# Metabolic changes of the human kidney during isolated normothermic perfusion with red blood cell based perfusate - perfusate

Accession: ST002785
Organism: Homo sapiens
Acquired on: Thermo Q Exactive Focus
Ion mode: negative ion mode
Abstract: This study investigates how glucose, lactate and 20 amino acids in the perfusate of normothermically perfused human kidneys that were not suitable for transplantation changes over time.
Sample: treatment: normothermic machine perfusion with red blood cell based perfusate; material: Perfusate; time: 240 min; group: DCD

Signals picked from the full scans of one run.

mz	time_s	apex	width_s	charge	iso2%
255.072	490	4.7e4	18	-	-
271.103	490	3.8e4	28	-	-
152.995	491	4.8e4	10	-	-
266.088	492	6.4e4	35	-	-
75.009	493	2.1e5	25	-	-
138.860	493	4.3e4	145	-	-
329.036	493	2.8e4	57	-	-
361.134	494	5.7e4	25	-	-
119.070	494	3.2e4	5	-	-
292.115	495	5.1e4	15	-	-
231.023	495	3.8e4	7	-	-
373.043	495	3.3e4	21	-	-
328.124	496	5.5e4	10	-	-
130.051	496	3.3e4	5	-	-
116.035	496	5.2e4	12	-	-
229.119	497	1.9e5	11	-	-
226.065	497	3.1e4	15	-	-
209.041	497	3.1e4	7	-	-
368.124	498	2.0e5	19	-	-
326.109	498	1.3e5	9	-	-
310.114	498	8.8e4	8	-	-
343.072	498	1.4e5	7	1	-
227.077	499	4.5e4	19	-	-
210.038	499	3.5e4	5	-	-
245.070	499	1.0e5	32	-	-
345.138	499	3.4e4	25	-	-
213.013	499	3.2e4	7	-	-
227.960	500	4.2e4	8	-	-
203.053	500	4.0e4	23	-	-
220.048	500	5.2e4	24	-	-
376.164	500	5.0e4	18	-	-
246.074	501	4.5e4	11	-	-
263.075	501	3.0e4	23	-	-
162.893	502	3.4e4	54	-	-
125.900	502	3.1e4	4	-	-
183.075	502	5.5e4	24	-	-
163.061	503	5.4e4	28	-	-
242.096	503	4.5e4	21	-	-
119.070	503	3.1e4	3	-	-
344.134	503	1.7e5	35	-	-
127.076	503	1.5e5	7	1	-
147.045	503	5.2e4	15	-	-
280.997	504	4.8e4	25	-	-
125.900	504	3.6e4	3	-	-
284.049	504	5.0e4	22	-	-
279.089	504	4.9e4	26	-	-
215.128	505	5.2e4	8	-	-
165.075	505	2.6e5	28	-	-
310.150	505	1.6e5	28	-	-
285.045	505	1.7e5	27	-	-
371.136	505	1.6e5	16	-	-
346.150	505	4.0e4	16	-	-
370.139	505	3.8e4	18	-	-
185.056	506	1.5e5	8	-	-
326.088	506	2.9e4	7	-	-
125.900	507	3.3e4	8	-	-
119.000	507	3.6e4	26	-	-
312.165	508	3.9e4	23	-	-
135.895	513	1.4e5	8	-	-
98.967	513	1.1e5	112	-	-
119.069	515	3.6e4	12	-	-
130.127	515	2.9e4	9	-	-
173.045	516	5.7e4	11	-	-
131.084	516	3.4e4	21	-	-
125.900	516	2.9e4	8	-	-
212.089	517	1.1e5	24	-	-
344.037	517	3.0e4	30	-	-
226.075	517	7.6e4	17	-	-
303.085	518	3.2e4	16	-	-
417.173	518	5.0e4	18	-	-
346.993	518	4.1e4	9	-	-
140.986	519	8.4e4	29	-	-
132.091	519	4.0e4	16	-	-
115.921	519	6.0e4	79	-	-
213.004	519	3.4e4	75	-	-
119.069	519	3.4e4	12	-	-
187.072	520	2.4e5	15	-	-
157.872	520	3.3e4	68	-	-
250.068	521	4.3e4	14	-	-
180.956	521	3.9e4	104	-	-
171.077	521	4.8e4	30	-	-
125.900	522	2.9e4	4	-	-
173.056	524	1.7e5	27	-	-
119.070	524	2.8e4	13	-	-
172.098	525	3.0e4	53	-	-
186.017	526	2.8e4	27	-	-
140.986	528	8.5e4	7	-	-
240.871	528	3.1e4	63	-	-
125.900	529	2.8e4	9	-	-
140.986	530	7.4e4	2	-	-
201.113	530	4.0e4	19	-	-
96.986	531	5.6e4	21	-	-
383.145	531	3.0e4	14	-	-
287.081	531	8.9e4	38	-	-
140.986	532	8.5e4	2	-	-
137.035	532	8.4e4	120	-	-
285.085	532	5.8e4	13	-	-
116.050	532	3.5e4	12	-	-
490.168	532	6.4e4	14	1	-
299.070	533	5.4e4	14	-	-
144.045	535	6.1e4	18	-	-
225.063	536	3.4e4	27	-	-
158.061	536	1.2e5	14	-	-
140.986	537	8.7e4	5	-	-
306.130	537	3.8e4	37	-	-
214.022	538	5.4e4	56	-	-
119.000	539	3.6e4	24	-	-
140.986	539	9.0e4	2	-	-
140.986	541	8.3e4	2	-	-
177.096	541	3.7e4	16	-	-
134.973	542	2.8e4	49	-	-
328.107	544	1.1e5	14	1	-
230.047	544	6.1e4	19	-	-
330.122	544	2.8e4	15	-	-
154.965	546	1.6e5	13	-	-
244.031	546	4.8e4	16	-	-
435.130	546	2.9e4	16	-	-
233.021	547	4.7e4	13	-	-
188.036	547	3.2e4	13	-	-
140.986	548	9.3e4	7	-	-
176.983	548	7.2e4	105	-	-
119.069	548	3.8e4	5	-	-
140.986	549	9.1e4	4	-	-
130.957	549	3.0e4	83	-	-
833.884	551	3.2e4	26	-	-
243.135	551	6.1e4	50	-	-
292.115	553	7.4e4	31	-	-
140.986	554	9.3e4	3	-	-
119.070	555	3.1e4	4	-	-
209.041	557	2.9e4	30	-	-
96.986	557	5.8e4	9	-	-
185.056	557	4.4e4	13	-	-
96.986	561	5.1e4	19	-	-
105.019	562	1.3e5	26	-	-
140.986	563	9.5e4	5	-	-
105.019	565	1.2e5	3	-	-
230.122	565	3.2e4	27	-	-
283.078	565	3.1e4	92	-	-
360.129	566	4.5e4	15	-	-
119.001	566	3.9e4	8	-	-
105.019	567	1.3e5	3	-	-
218.103	567	4.3e4	34	-	-
202.048	567	9.0e4	19	-	-
238.025	568	4.5e4	16	-	-
467.152	568	2.1e5	16	-	-
489.134	568	4.1e4	16	1	-
403.157	568	3.8e4	18	-	-
148.970	568	3.5e4	48	-	-
182.070	568	3.4e4	15	-	-
279.991	568	2.9e4	12	-	-
198.074	569	1.1e5	19	-	-
212.060	569	4.9e4	12	-	-
148.040	569	3.1e4	16	-	-
236.002	569	3.0e4	10	-	-
119.070	569	3.6e4	4	-	-
181.063	569	2.9e4	9	-	-
383.122	570	1.1e5	12	-	-
140.986	570	9.6e4	13	-	-
105.019	570	1.3e5	2	-	-
208.985	571	1.4e5	13	-	-
276.054	571	9.4e4	16	-	-
163.040	571	5.5e4	14	-	-
468.155	571	4.5e4	15	-	-
132.045	571	2.8e4	16	-	-
284.051	571	2.8e4	18	-	-
229.119	571	2.5e5	41	-	-
262.069	571	2.0e5	17	-	-
131.037	572	1.2e5	17	1	-
118.999	572	4.2e4	9	-	-
180.030	572	5.9e4	18	-	-
119.069	573	4.0e4	7	-	-
225.051	573	5.8e4	16	-	-
225.015	575	6.0e4	19	-	-
187.097	576	2.6e5	12	-	-
105.019	578	1.7e5	8	-	-
128.004	578	2.9e4	43	-	-
332.084	579	2.2e5	100	-	-
199.033	580	3.9e4	12	-	-
196.059	581	1.3e5	14	-	-
157.976	581	4.8e4	119	-	-
401.142	581	3.5e4	12	-	-
135.030	581	3.2e4	4	-	-
154.048	582	3.2e4	12	-	-
140.986	582	9.7e4	11	-	-
210.044	582	5.1e4	14	-	-
105.019	582	2.0e5	7	-	-
91.003	583	5.2e4	42	-	-
141.061	583	3.1e4	36	-	-
135.029	583	4.3e4	2	-	-
119.070	583	4.0e4	10	-	-
171.077	584	2.9e4	17	-	-
135.045	584	5.1e4	440	-	-
142.975	584	3.2e4	48	-	-
347.996	585	3.0e4	15	-	-
135.030	586	5.2e4	2	-	-
173.957	586	4.4e4	40	-	-
173.056	587	6.6e4	12	-	-
135.029	588	7.7e4	3	-	-
96.986	588	4.7e4	32	-	-
222.968	588	3.0e4	93	-	-
